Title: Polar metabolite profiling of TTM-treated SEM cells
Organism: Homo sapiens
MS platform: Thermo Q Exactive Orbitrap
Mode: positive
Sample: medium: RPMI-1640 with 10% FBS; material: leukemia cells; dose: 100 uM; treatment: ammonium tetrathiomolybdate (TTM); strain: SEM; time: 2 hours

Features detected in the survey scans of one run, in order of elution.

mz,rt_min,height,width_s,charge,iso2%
392.289,5.07,3.8e5,97,-,-
367.060,5.07,3.0e5,11,-,-
323.088,5.07,3.0e5,32,-,-
358.114,5.07,2.4e5,39,-,-
295.093,5.07,2.2e5,44,-,-
158.045,5.07,1.8e5,18,-,-
294.055,5.07,1.6e5,14,-,-
237.124,5.07,1.4e5,26,-,-
118.123,5.07,1.3e5,16,-,-
348.130,5.07,1.3e5,11,-,-
285.072,5.07,1.3e5,7,-,-
88.076,5.09,9.0e5,83,-,-
315.083,5.09,5.8e5,17,-,-
87.044,5.09,2.5e5,20,-,-
352.061,5.09,2.3e5,26,-,-
132.066,5.09,2.1e5,45,-,-
148.061,5.09,1.8e5,47,-,-
244.130,5.09,1.7e5,52,-,-
218.066,5.09,1.7e5,17,-,-
342.119,5.09,1.6e5,31,-,-
121.069,5.09,1.5e5,9,-,-
155.046,5.09,1.4e5,18,-,-
218.122,5.09,1.4e5,9,-,-
197.055,5.09,1.3e5,11,-,-
284.113,5.09,1.2e5,6,-,-
185.084,5.11,3.5e5,15,-,-
374.109,5.13,2.1e5,44,-,-
140.082,5.13,2.1e5,39,-,-
112.053,5.13,2.0e5,11,-,-
306.167,5.13,1.7e5,10,-,-
187.061,5.14,5.6e5,34,-,-
152.071,5.14,2.8e5,47,-,-
132.107,5.14,2.0e5,13,-,-
178.072,5.14,1.5e5,21,-,-
114.055,5.16,5.2e5,67,-,-
789.622,5.16,3.5e5,44,-,-
327.119,5.16,3.4e5,41,-,-
197.045,5.16,3.1e5,15,-,-
218.139,5.16,3.1e5,26,-,-
283.093,5.16,2.5e5,48,-,-
289.138,5.16,2.4e5,26,-,-
133.099,5.16,1.4e5,10,-,-
224.104,5.16,1.3e5,8,-,-
138.116,5.18,9.1e5,20,-,-
234.098,5.18,8.9e5,61,-,-
341.116,5.18,3.6e5,14,-,-
528.076,5.18,2.8e5,16,-,-
147.077,5.18,2.6e5,40,-,-
82.053,5.18,2.0e5,38,-,-
346.151,5.18,2.0e5,17,-,-
462.044,5.18,1.4e5,7,-,-
91.107,5.18,1.3e5,15,-,-
185.084,5.20,4.6e5,33,-,-
356.099,5.20,1.9e5,41,-,-
263.051,5.20,1.8e5,11,-,-
441.272,5.20,1.8e5,9,-,-
119.061,5.20,1.7e5,28,-,-
144.102,5.20,1.6e5,22,-,-
290.124,5.20,1.3e5,26,-,-
254.114,5.20,1.3e5,13,-,-
311.125,5.20,1.1e5,9,-,-
140.107,5.22,2.4e5,25,-,-
185.074,5.22,2.2e5,10,-,-
108.045,5.22,1.9e5,37,-,-
258.109,5.22,1.7e5,41,-,-
410.942,5.22,1.6e5,8,-,-
110.060,5.22,1.3e5,14,-,-
160.074,5.24,3.2e5,16,-,-
154.062,5.24,2.0e5,16,-,-
217.098,5.24,1.7e5,11,-,-
227.067,5.24,1.7e5,24,-,-
168.158,5.24,1.3e5,6,-,-
157.069,5.24,1.2e5,11,-,-
140.035,5.26,2.1e5,54,-,-
159.083,5.26,1.8e5,11,-,-
567.065,5.26,1.5e5,13,-,-
202.072,5.28,7.2e5,53,-,-
169.061,5.28,5.9e5,40,-,-
186.090,5.28,5.5e5,43,-,-
185.101,5.28,4.4e5,26,-,-
159.084,5.28,2.5e5,15,-,-
236.077,5.28,2.1e5,31,-,-
365.208,5.28,1.3e5,14,-,-
114.075,5.30,7.7e5,46,-,-
232.155,5.30,7.4e5,44,-,-
190.072,5.30,5.5e5,44,-,-
221.056,5.30,3.3e5,30,-,-
140.071,5.30,2.7e5,46,-,-
76.076,5.30,2.2e5,21,-,-
438.380,5.30,2.0e5,57,-,-
226.091,5.30,1.8e5,20,-,-
188.056,5.30,1.8e5,15,-,-
247.167,5.30,1.4e5,8,-,-
149.060,5.30,1.3e5,10,-,-
144.175,5.30,1.3e5,6,-,-
185.081,5.32,2.1e5,20,-,-
263.070,5.32,1.9e5,22,-,-
205.105,5.32,1.8e5,11,-,-
229.200,5.32,1.6e5,9,-,-
185.086,5.34,5.3e5,38,-,-
